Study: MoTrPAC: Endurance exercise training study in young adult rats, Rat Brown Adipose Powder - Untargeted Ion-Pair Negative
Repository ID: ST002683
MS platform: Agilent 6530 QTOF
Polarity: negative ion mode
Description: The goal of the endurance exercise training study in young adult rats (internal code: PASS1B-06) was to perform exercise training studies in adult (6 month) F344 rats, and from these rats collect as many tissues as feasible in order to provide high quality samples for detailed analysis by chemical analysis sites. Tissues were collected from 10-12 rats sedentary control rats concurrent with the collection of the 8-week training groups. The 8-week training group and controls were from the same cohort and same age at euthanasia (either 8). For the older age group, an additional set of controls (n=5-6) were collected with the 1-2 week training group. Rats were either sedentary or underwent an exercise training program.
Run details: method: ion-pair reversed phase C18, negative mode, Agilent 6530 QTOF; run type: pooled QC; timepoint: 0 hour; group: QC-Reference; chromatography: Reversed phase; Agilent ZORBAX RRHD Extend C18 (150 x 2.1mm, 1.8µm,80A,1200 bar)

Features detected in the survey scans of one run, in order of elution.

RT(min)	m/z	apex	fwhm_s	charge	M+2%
13.50	732.041	2.8e3	22	-	-
13.50	640.038	2.6e3	11	-	-
13.50	608.030	2.4e3	25	-	-
13.50	800.047	2.2e3	26	-	-
13.50	796.044	2.2e3	17	-	-
13.50	893.062	1.9e3	35	-	-
13.52	713.031	5.8e3	59	1	100
13.52	695.032	5.8e3	53	-	-
13.52	657.034	5.6e3	58	-	-
13.52	671.036	5.6e3	52	-	-
13.52	565.017	5.2e3	22	-	-
13.52	725.037	5.1e3	55	-	-
13.52	681.031	4.9e3	40	-	-
13.52	805.045	4.6e3	46	-	-
13.52	735.043	4.5e3	48	-	-
13.52	821.055	3.9e3	7	-	-
13.52	710.041	3.8e3	51	-	-
13.52	823.050	3.5e3	30	-	-
13.52	831.056	3.4e3	43	-	-
13.52	688.039	3.2e3	51	-	-
13.52	861.062	2.9e3	32	-	-
13.52	610.033	2.9e3	33	-	-
13.52	828.049	2.2e3	23	-	-
13.54	683.033	6.4e3	45	1	-
13.54	741.039	6.3e3	58	-	-
13.54	663.028	6.1e3	54	1	100
13.54	717.032	5.0e3	31	-	-
13.54	755.042	5.0e3	52	-	-
13.54	728.041	4.2e3	44	-	-
13.54	807.043	4.1e3	37	-	-
13.54	833.053	4.1e3	19	-	-
13.54	539.013	4.0e3	21	-	-
13.54	835.048	3.8e3	50	-	-
13.54	706.042	3.5e3	52	-	-
13.54	670.039	3.2e3	30	-	-
13.54	660.039	3.2e3	21	-	-
13.54	812.048	2.7e3	9	-	-
13.54	810.049	2.3e3	45	-	-
13.54	798.061	2.3e3	7	-	-
13.54	586.016	1.9e3	19	-	-
13.54	842.053	1.9e3	21	-	-
13.55	637.024	5.9e3	50	-	-
13.55	761.041	5.1e3	52	1	85
13.55	817.048	4.0e3	36	-	-
13.55	575.017	3.9e3	12	-	-
13.55	652.036	3.5e3	30	-	-
13.55	698.039	3.5e3	34	-	-
13.55	612.031	3.3e3	50	-	-
13.55	708.045	3.2e3	28	-	-
13.55	804.053	3.2e3	38	-	-
13.55	624.035	3.2e3	42	-	-
13.55	656.047	3.1e3	53	-	-
13.55	464.302	3.0e3	4	-	-
13.55	760.045	3.0e3	48	-	-
13.55	489.004	2.9e3	16	-	-
13.55	456.998	2.4e3	22	-	-
13.55	903.059	2.2e3	11	-	-
13.57	711.036	6.1e3	43	-	-
13.57	687.033	5.2e3	63	-	-
13.57	751.039	4.8e3	55	1	-
13.57	783.052	4.3e3	51	-	-
13.57	561.018	4.2e3	19	-	-
13.57	513.008	3.9e3	27	-	-
13.57	730.045	3.8e3	38	-	-
13.57	648.032	3.7e3	23	-	-
13.57	652.031	3.5e3	13	-	-
13.57	837.050	3.5e3	51	-	-
13.57	630.029	3.4e3	22	-	-
13.57	825.052	3.3e3	47	-	-
13.57	672.041	3.2e3	49	-	-
13.57	883.059	2.9e3	34	-	-
13.57	436.998	2.5e3	12	-	-
13.57	416.276	2.4e3	10	-	-
13.57	887.070	2.2e3	11	-	-
13.57	832.060	2.1e3	37	-	-
13.57	546.023	2.0e3	14	-	-
13.57	860.066	1.9e3	13	-	-
13.57	548.014	1.9e3	13	-	-
13.59	669.027	6.7e3	32	-	-
13.59	733.038	6.2e3	50	-	-
13.59	649.025	5.7e3	56	-	-
13.59	705.038	5.5e3	57	-	-
13.59	743.038	5.1e3	52	-	-
13.59	699.028	4.6e3	28	-	-
13.59	703.040	4.6e3	17	-	-
13.59	795.042	4.2e3	44	-	-
13.59	799.047	4.0e3	51	-	-
13.59	577.018	3.9e3	27	-	-
13.59	815.052	3.5e3	23	-	-
13.59	849.055	3.3e3	35	-	-
13.59	499.005	2.7e3	21	-	-
13.59	776.054	2.6e3	9	-	-
13.59	452.998	2.4e3	12	-	-
13.59	862.060	2.3e3	18	-	-
13.59	885.069	2.0e3	12	-	-
13.59	897.043	2.0e3	20	-	-
13.60	787.049	5.5e3	25	1	-
13.60	723.038	5.2e3	55	1	-
13.60	791.044	4.9e3	48	-	-
13.60	541.004	4.1e3	22	-	-
13.60	682.035	3.7e3	48	-	-
13.60	510.130	3.7e3	5	-	-
13.60	702.051	3.5e3	5	-	-
13.60	507.005	3.4e3	10	-	-
13.60	532.112	3.2e3	4	-	-
13.60	617.085	3.2e3	5	-	-
13.60	493.004	3.0e3	17	-	-
13.60	869.062	2.9e3	18	-	-
13.60	798.050	2.7e3	31	-	-
13.60	574.025	1.9e3	7	-	-
13.62	747.041	5.7e3	44	1	76
13.62	667.024	4.3e3	22	-	-
13.62	781.045	4.2e3	31	1	-
13.62	766.047	3.6e3	27	-	-
13.62	674.042	3.5e3	34	-	-
13.62	813.051	3.5e3	24	-	-
13.62	822.051	3.0e3	30	-	-
13.62	664.354	2.3e3	5	-	-
13.64	757.039	5.4e3	48	-	-
13.64	745.034	5.2e3	49	-	-
13.64	793.049	4.1e3	24	1	-
13.64	696.040	3.4e3	39	-	-
13.64	726.043	3.4e3	35	-	-
13.64	742.047	3.2e3	35	-	-
13.64	736.048	3.1e3	32	-	-
13.64	704.053	2.9e3	4	-	-
13.64	640.032	2.5e3	9	-	-
13.64	830.057	2.4e3	32	-	-
13.64	806.050	2.2e3	45	-	-
13.64	594.028	2.2e3	18	-	-
13.64	840.054	2.0e3	21	-	-
13.64	392.994	1.9e3	11	-	-
13.65	701.033	6.4e3	50	-	-
13.65	445.200	4.8e3	5	-	-
13.65	731.034	4.7e3	55	-	-
13.65	625.020	4.5e3	23	-	-
13.65	703.034	4.1e3	16	-	-
13.65	589.017	3.7e3	23	-	-
13.65	772.050	3.6e3	39	-	-
13.65	428.276	3.5e3	6	-	-
13.65	571.014	3.4e3	19	-	-
13.67	727.033	6.5e3	58	-	-
13.67	719.035	5.0e3	60	-	-
13.67	801.046	4.1e3	51	1	-
13.67	734.046	3.7e3	39	-	-
13.67	430.292	3.4e3	7	-	-
13.67	712.042	3.3e3	26	-	-
13.67	826.035	3.2e3	14	-	-
13.67	816.055	2.9e3	40	-	-
13.67	686.043	2.6e3	18	-	-
13.67	820.054	2.2e3	32	-	-
13.69	362.158	7.2e3	5	-	-
13.69	868.065	5.2e3	59	-	-
13.69	359.184	4.1e3	5	-	-
13.69	664.029	3.4e3	18	-	-
13.69	676.034	3.3e3	22	-	-
13.69	786.054	3.1e3	39	-	-
13.69	792.052	2.9e3	33	-	-
13.69	646.027	2.9e3	22	-	-
13.69	778.044	2.9e3	43	-	-
13.69	559.010	2.8e3	16	-	-
13.69	784.054	2.7e3	55	-	-
13.69	547.009	2.7e3	16	-	-
13.69	459.091	2.6e3	4	-	-
13.69	834.056	2.6e3	49	-	-
13.69	782.043	2.4e3	12	-	-
13.69	578.025	2.4e3	9	-	-
13.69	889.065	2.0e3	7	-	-
13.70	1166.697	7.1e3	55	-	-
13.70	722.044	3.3e3	48	-	-
13.70	714.032	3.2e3	20	-	-
13.70	790.052	3.1e3	34	-	-
13.70	808.056	2.8e3	23	-	-
13.70	754.048	2.8e3	26	-	-
13.70	818.057	2.3e3	40	-	-
13.70	850.059	2.1e3	28	-	-
13.70	1039.230	2.0e3	8	-	-
13.70	860.050	2.0e3	10	-	-
13.72	774.051	3.0e3	46	-	-
13.72	744.041	3.0e3	17	-	-
13.72	690.038	2.8e3	21	-	-
13.72	764.046	2.7e3	18	-	-
13.72	756.051	2.6e3	47	-	-
13.72	800.060	2.6e3	12	-	-
13.72	824.052	2.3e3	40	-	-
13.74	738.046	3.1e3	45	-	-
13.74	486.999	2.8e3	18	-	-
13.74	824.058	2.5e3	21	-	-
13.74	796.054	2.2e3	21	-	-
13.74	838.062	2.2e3	15	-	-
13.74	828.064	2.0e3	12	-	-
13.74	870.064	1.9e3	28	-	-
13.77	673.023	4.3e3	13	-	-
13.77	794.048	2.3e3	12	-	-
13.77	836.056	2.1e3	23	-	-
13.77	856.057	1.9e3	35	-	-
13.79	525.343	5.5e3	6	-	-
13.79	515.314	5.2e3	6	-	-
13.79	621.361	4.9e3	3	-	-
13.79	141.016	4.8e3	11	-	-
